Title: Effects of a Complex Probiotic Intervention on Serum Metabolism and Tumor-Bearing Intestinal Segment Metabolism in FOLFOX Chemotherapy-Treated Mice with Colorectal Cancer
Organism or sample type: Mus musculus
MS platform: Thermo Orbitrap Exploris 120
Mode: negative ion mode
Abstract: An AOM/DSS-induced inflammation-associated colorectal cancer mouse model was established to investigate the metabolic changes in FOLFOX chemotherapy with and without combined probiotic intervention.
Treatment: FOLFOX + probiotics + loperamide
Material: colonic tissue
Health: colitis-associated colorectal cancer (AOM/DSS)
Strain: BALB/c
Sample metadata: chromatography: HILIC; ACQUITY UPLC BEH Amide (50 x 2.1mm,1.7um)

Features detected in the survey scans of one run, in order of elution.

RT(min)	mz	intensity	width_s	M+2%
2.70	237.087	6.7e5	3	-
2.72	244.043	8.5e5	7	-
2.72	253.030	4.6e5	8	-
2.72	244.066	4.4e5	6	-
2.72	226.996	4.3e5	8	-
2.72	293.029	3.2e5	4	-
2.72	162.939	2.5e5	7	-
2.72	219.047	2.1e5	7	-
2.72	228.993	1.2e5	9	-
2.73	306.032	1.2e6	4	-
2.73	236.004	1.2e6	8	4
2.73	230.046	1.1e6	4	-
2.73	328.106	6.9e5	3	-
2.73	233.020	6.6e5	4	-
2.73	388.033	5.4e5	4	15
2.73	372.057	4.8e5	5	20
2.73	246.020	3.2e5	4	-
2.73	309.006	2.7e5	4	-
2.73	379.084	2.5e5	3	-
2.73	147.066	2.4e5	3	-
2.73	336.061	2.1e5	7	-
2.73	470.035	2.0e5	4	-
2.73	391.008	1.9e5	3	-
2.73	319.076	1.8e5	3	-
2.73	402.087	1.7e5	5	-
2.73	284.061	1.7e5	7	-
2.73	448.043	1.6e5	4	-
2.73	375.031	1.6e5	3	-
2.73	277.216	1.5e5	81	-
2.73	404.008	1.5e5	4	-
2.73	255.046	1.4e5	10	-
2.73	454.060	1.4e5	3	-
2.73	314.063	1.2e5	7	-
2.73	343.098	1.2e5	5	-
2.73	395.061	1.2e5	3	-
2.73	477.063	1.2e5	3	-
2.73	312.049	1.2e5	3	-
2.73	270.057	1.1e5	6	-
2.73	321.050	1.1e5	5	-
2.73	486.010	1.1e5	3	-
2.74	215.032	4.6e5	4	-
2.74	258.145	4.5e5	3	-
2.74	211.000	3.6e5	3	-
2.74	239.076	3.3e5	33	-
2.74	357.107	1.4e5	3	-
2.75	283.027	7.3e5	8	13
2.75	203.999	4.9e5	8	-
2.75	173.092	4.8e5	3	-
2.75	174.992	2.6e5	9	-
2.75	365.030	2.4e5	7	-
2.75	309.111	2.2e5	3	-
2.75	286.002	1.9e5	7	-
2.75	383.980	1.3e5	7	-
2.75	463.008	1.3e5	6	-
2.76	187.108	7.4e5	3	-
2.76	359.013	5.5e5	8	14
2.76	343.036	2.9e5	7	-
2.76	374.991	2.5e5	8	-
2.76	234.975	2.2e5	15	-
2.76	235.973	2.1e5	16	-
2.76	441.015	1.8e5	6	-
2.76	361.988	1.7e5	6	-
2.76	116.928	1.6e5	8	-
2.76	220.995	1.5e5	16	-
2.76	206.974	1.4e5	7	-
2.76	456.992	1.3e5	6	-
2.77	302.072	1.1e6	6	-
2.77	167.020	4.8e5	7	-
2.77	203.103	3.4e5	3	-
2.77	137.035	2.7e5	2	-
2.78	387.106	5.2e5	5	-
2.78	308.054	4.1e5	12	-
2.78	367.104	2.5e5	2	-
2.78	352.120	1.6e5	3	-
2.78	306.061	1.5e5	2	-
2.78	351.096	1.2e5	3	-
2.78	229.082	1.2e5	18	-
2.79	79.957	1.1e6	3	-
2.79	403.101	5.3e5	7	-
2.79	316.033	3.4e5	7	-
2.79	306.085	2.1e5	4	-
2.79	242.077	1.3e5	13	-
2.79	383.068	1.3e5	6	-
2.79	1091.577	1.3e5	4	-
2.79	134.894	1.2e5	9	-
2.79	1030.069	1.1e5	5	-
2.81	1062.114	1.3e6	3	-
2.81	812.085	1.0e6	3	27
2.81	338.011	7.6e5	5	-
2.81	374.035	7.4e5	5	-
2.81	105.019	4.7e5	7	-
2.81	948.587	4.5e5	5	-
2.81	1010.095	4.1e5	5	-
2.81	956.573	3.0e5	4	-
2.81	1144.094	2.6e5	3	-
2.81	326.995	2.4e5	6	-
2.81	955.575	2.4e5	5	-
2.81	893.069	2.1e5	5	-
2.81	628.056	2.1e5	5	-
2.81	503.041	2.1e5	3	-
2.81	957.074	1.3e5	3	-
2.82	185.021	1.2e6	3	-
2.82	999.606	1.2e6	3	31
2.82	1186.626	1.2e6	3	56
2.82	1124.621	1.1e6	3	46
2.82	125.006	8.4e5	4	-
2.82	1187.127	6.8e5	3	-
2.82	125.004	3.8e5	5	-
2.82	83.231	3.2e5	4	-
2.82	97.122	3.0e5	3	-
2.82	894.066	2.1e5	3	-
2.82	211.039	1.7e5	5	-
2.82	111.013	1.6e5	3	-
2.82	1012.592	1.3e5	3	-
2.82	158.045	1.2e5	13	-
2.82	97.233	1.1e5	3	-
2.83	947.588	4.5e5	5	-
2.83	1135.109	4.4e5	4	-
2.83	885.081	4.3e5	5	40
2.83	1072.603	4.2e5	4	-
2.83	1011.094	4.2e5	5	-
2.83	1019.081	2.5e5	4	-
2.83	948.088	2.4e5	3	-
2.83	885.582	2.2e5	5	-
2.83	822.575	2.1e5	5	-
2.83	367.091	2.0e5	5	-
2.83	1199.614	1.8e5	4	-
2.83	227.128	1.5e5	3	-
2.83	1019.582	1.5e5	3	-
2.83	329.247	1.4e5	43	-
2.83	166.028	1.3e5	3	-
2.84	181.028	8.1e5	4	-
2.84	1021.084	6.2e5	5	49
2.84	1146.097	4.0e5	5	55
2.84	1037.058	3.5e5	5	39
2.84	74.024	2.8e5	34	-
2.84	205.064	2.7e5	3	-
2.84	1092.576	1.7e5	3	-
2.84	1162.073	1.6e5	5	-
2.84	1083.591	1.6e5	5	-
2.84	1029.071	1.5e5	4	-
2.84	298.022	1.4e5	5	-
2.84	244.129	1.4e5	5	-
2.84	1154.085	1.3e5	4	-
2.84	958.574	1.2e5	4	-
2.85	771.057	1.1e6	4	35
2.85	242.051	1.1e6	4	-
2.85	364.090	1.1e6	8	-
2.85	646.045	1.0e6	5	-
2.85	896.071	8.6e5	5	34
2.85	787.030	7.0e5	6	-
2.85	433.068	6.9e5	7	-
2.85	912.044	5.0e5	5	46
2.85	304.069	4.8e5	4	-
2.85	367.104	4.2e5	2	-
2.85	648.039	3.1e5	4	-
2.85	789.028	2.4e5	4	-
2.85	447.127	2.1e5	3	-
2.85	647.039	2.0e5	4	-
2.85	427.124	1.9e5	3	-
2.85	206.030	1.8e5	10	-
2.85	966.564	1.2e5	5	-
2.85	1041.056	1.1e5	5	-
2.86	411.981	1.1e6	5	13
2.86	537.003	1.0e6	5	26
2.86	331.011	8.9e5	6	22
2.86	346.988	7.7e5	6	-
2.86	662.016	7.4e5	5	29
2.86	305.247	5.8e5	83	-
2.86	809.010	3.6e5	3	-
2.86	793.035	2.9e5	4	39
2.86	227.066	2.5e5	14	-
2.86	187.002	2.5e5	7	-
2.86	322.113	2.5e5	3	-
2.86	934.024	2.5e5	3	-
2.86	371.050	1.9e5	5	-
2.86	918.050	1.7e5	3	-
2.86	1059.038	1.5e5	6	-
2.86	824.982	1.4e5	3	-
2.86	464.106	1.3e5	5	-
2.86	811.006	1.3e5	3	-
2.87	282.251	9.4e5	121	-
2.87	327.232	8.4e5	62	-
2.87	280.235	5.9e5	72	-
2.87	301.201	5.4e5	3	-
2.87	558.981	5.3e5	5	28
2.87	275.031	4.4e5	3	-
2.87	320.061	4.2e5	3	-
2.87	543.001	3.8e5	3	36
2.87	683.997	3.8e5	4	-
2.87	331.263	2.9e5	56	-
2.87	302.051	2.8e5	3	-
2.87	198.074	2.6e5	4	-
2.87	668.024	2.4e5	4	-
2.87	574.954	2.1e5	5	-
2.87	323.076	2.0e5	4	-
2.87	88.004	1.8e5	24	-
2.87	309.279	1.7e5	56	-
2.87	307.263	1.6e5	59	-
2.87	276.064	1.5e5	21	-
2.87	830.988	1.5e5	3	-
2.87	699.968	1.4e5	3	-
2.87	685.988	1.3e5	3	-
2.87	214.048	1.2e5	3	-
2.87	618.143	1.2e5	3	-
2.87	210.037	1.1e5	2	-
2.88	217.082	1.3e6	3	-
2.88	209.948	5.8e5	5	-
2.88	417.999	5.4e5	5	-
2.88	433.973	4.7e5	5	-
2.88	258.082	4.6e5	5	15
2.88	368.116	4.3e5	5	-
2.88	333.986	4.3e5	5	21
2.88	274.060	3.6e5	4	-
2.88	493.983	2.8e5	5	-
2.88	478.007	2.6e5	5	24
2.88	543.011	2.5e5	5	-
2.88	705.975	1.9e5	4	-
2.88	580.970	1.7e5	5	-
2.88	271.967	1.2e5	4	-
2.88	564.996	1.2e5	3	-
2.88	449.947	1.1e5	4	-
2.88	721.950	1.1e5	3	-
2.89	281.995	1.3e6	7	-
2.89	266.018	1.1e6	7	19
2.89	206.010	6.9e5	7	-
2.89	325.088	6.3e5	9	-
2.89	428.990	3.8e5	5	-
2.89	413.014	3.1e5	5	21
2.89	349.963	2.7e5	5	-
2.89	221.983	2.4e5	11	-
2.89	267.145	2.1e5	4	-
2.89	496.957	1.5e5	4	-
2.89	288.119	1.5e5	5	-
2.89	353.005	1.4e5	5	-
2.89	510.993	1.4e5	4	-
2.89	480.981	1.3e5	3	-
2.89	444.965	1.2e5	5	-
2.89	368.979	1.2e5	5	-
2.89	431.965	1.2e5	3	-
2.89	575.986	1.1e5	4	-
2.91	182.031	1.2e6	9	-
2.91	341.082	1.0e6	8	-
2.91	363.997	4.6e5	5	-
2.91	348.021	3.8e5	5	20
2.91	284.970	3.0e5	5	-
2.91	268.992	2.9e5	5	-
2.91	355.980	1.8e5	4	-
2.91	350.108	1.2e5	5	-
2.91	139.026	1.2e5	9	-
2.91	210.980	1.1e5	5	-
2.92	262.069	4.8e5	3	-
2.92	224.958	4.3e5	7	-
2.92	327.062	4.1e5	3	-
2.92	343.036	4.1e5	3	20
2.92	306.096	2.7e5	5	-
2.92	322.077	2.4e5	3	-
2.92	278.042	2.1e5	3	-
2.92	265.043	1.9e5	3	-
2.92	338.055	1.9e5	3	-
2.92	125.900	1.6e5	32	-
2.92	387.070	1.6e5	3	-
2.92	445.999	1.6e5	4	-
2.92	424.006	1.4e5	5	-
2.92	379.972	1.4e5	5	-
2.92	425.039	1.3e5	3	-
2.92	350.995	1.3e5	4	-
2.92	343.098	1.2e5	8	-
2.92	371.954	1.2e5	4	-
2.92	402.087	1.2e5	7	-
2.92	338.117	1.2e5	3	-
2.93	167.020	8.0e5	7	-
2.93	429.135	3.1e5	4	-
2.93	174.992	2.4e5	8	-
2.93	381.005	1.7e5	5	-
2.93	244.077	1.4e5	5	-
2.93	116.928	1.3e5	8	-
2.93	366.972	1.3e5	5	-
2.93	365.030	1.3e5	5	-
2.93	374.991	1.3e5	5	-
2.93	441.015	1.2e5	3	-
2.93	430.023	1.1e5	3	-
2.94	219.977	6.4e5	5	-
2.94	283.028	5.3e5	6	13
2.94	299.003	4.4e5	11	-
2.94	359.013	3.8e5	5	-
2.94	203.999	3.1e5	5	-
2.94	223.081	1.8e5	4	-
2.94	222.951	1.2e5	5	-
2.94	286.002	1.2e5	4	-
2.95	111.019	1.0e6	4	-
2.95	238.049	8.1e5	3	-
2.95	247.093	7.4e5	3	-
2.95	202.071	6.7e5	3	-
2.95	243.061	1.7e5	3	-
2.96	236.004	9.8e5	8	-
2.96	135.029	8.0e5	7	-
2.96	272.044	6.5e5	3	-
2.96	128.071	4.3e5	3	-
2.96	236.051	3.6e5	5	-
2.96	123.902	3.6e5	38	-
2.96	244.129	3.4e5	3	-
2.96	315.080	3.4e5	5	-
2.96	253.030	3.4e5	7	-
2.96	143.991	3.2e5	5	-
2.96	352.055	3.0e5	3	-
2.96	226.996	3.0e5	7	-
2.96	173.092	2.9e5	3	-
2.96	354.045	2.4e5	3	-
2.96	338.069	2.3e5	3	-
2.96	215.128	2.1e5	3	-
2.96	316.088	2.0e5	3	-
2.96	283.077	1.8e5	7	-
2.96	443.114	1.5e5	6	-
2.96	203.066	1.4e5	3	-
2.96	240.035	1.4e5	8	-
2.96	133.014	1.3e5	8	-
2.96	414.074	1.2e5	7	-
2.96	245.077	1.2e5	5	-
2.97	224.067	4.8e5	5	-
2.97	154.036	4.0e5	10	-
2.97	196.060	2.5e5	3	-
2.97	360.106	1.7e5	3	-
2.97	270.083	1.6e5	5	-
2.99	162.939	1.1e6	3	-
2.99	283.067	1.0e6	3	-
2.99	72.993	4.2e5	19	-
2.99	278.928	3.9e5	3	-
3.00	350.868	1.1e6	2	-
3.00	75.008	8.9e5	18	-
3.00	155.020	6.6e5	3	-
3.00	314.979	2.5e5	7	-
3.00	119.034	2.2e5	7	-
3.00	172.957	2.0e5	3	-
3.00	154.947	1.7e5	2	-
3.01	171.077	5.6e5	3	-
3.01	134.047	5.2e5	3	-
3.01	190.035	4.0e5	6	-
3.01	307.122	3.6e5	4	-
3.01	252.065	2.3e5	3	-
3.01	148.040	2.0e5	7	-
3.01	221.154	1.5e5	6	-
3.02	159.965	1.0e6	18	-
3.02	214.048	7.6e5	4	-
3.02	253.092	5.6e5	5	-
3.02	689.784	4.2e5	11	-
3.02	262.092	3.4e5	5	-
3.02	233.077	3.4e5	6	-
3.02	352.211	3.4e5	5	-
3.02	359.999	3.2e5	5	-
3.02	407.986	3.1e5	3	-
3.02	505.962	2.9e5	3	-
3.02	412.955	2.7e5	6	-
3.02	510.932	2.2e5	6	-
3.02	1153.631	2.1e5	4	-
3.02	214.011	2.0e5	5	-
3.02	262.022	2.0e5	6	-
3.02	424.992	2.0e5	4	-
3.02	401.208	2.0e5	5	-
3.02	221.066	1.8e5	8	-
3.02	708.272	1.6e5	5	-
3.02	1023.660	1.6e5	4	-
3.02	808.231	1.2e5	5	-
3.02	768.812	1.2e5	6	-
3.03	604.863	1.3e6	4	44
3.03	550.875	1.1e6	6	52
3.03	982.726	1.0e6	3	-
3.03	434.946	7.1e5	4	-
3.03	834.767	6.7e5	3	-
3.03	336.969	6.3e5	3	-
3.03	735.797	6.1e5	3	-
3.03	738.779	5.8e5	4	-
3.03	904.718	5.4e5	4	-
3.03	1001.701	5.1e5	3	-
3.03	952.712	4.9e5	3	-
3.03	396.978	4.2e5	6	-
3.03	338.927	4.1e5	4	-
3.03	955.692	4.0e5	5	-
3.03	690.806	3.8e5	3	-
3.03	853.742	3.6e5	3	-
3.03	737.292	3.4e5	3	-
3.03	738.287	3.3e5	4	-
3.03	534.880	2.9e5	3	-
3.03	510.882	2.8e5	4	-
3.03	453.894	2.7e5	5	-
3.03	238.993	2.6e5	5	-
3.03	379.224	2.4e5	5	-
3.03	1104.645	2.2e5	4	-
3.03	1140.610	2.1e5	3	-
3.03	807.241	2.1e5	5	-
3.03	132.946	1.9e5	5	-
3.03	412.906	1.9e5	5	-
3.03	806.249	1.9e5	3	-
3.03	353.208	1.9e5	5	-
3.03	436.944	1.9e5	3	-
3.03	228.063	1.9e5	4	-
3.03	886.246	1.9e5	3	-
3.03	592.831	1.8e5	5	-
3.03	246.020	1.8e5	3	-
3.03	377.208	1.7e5	5	-
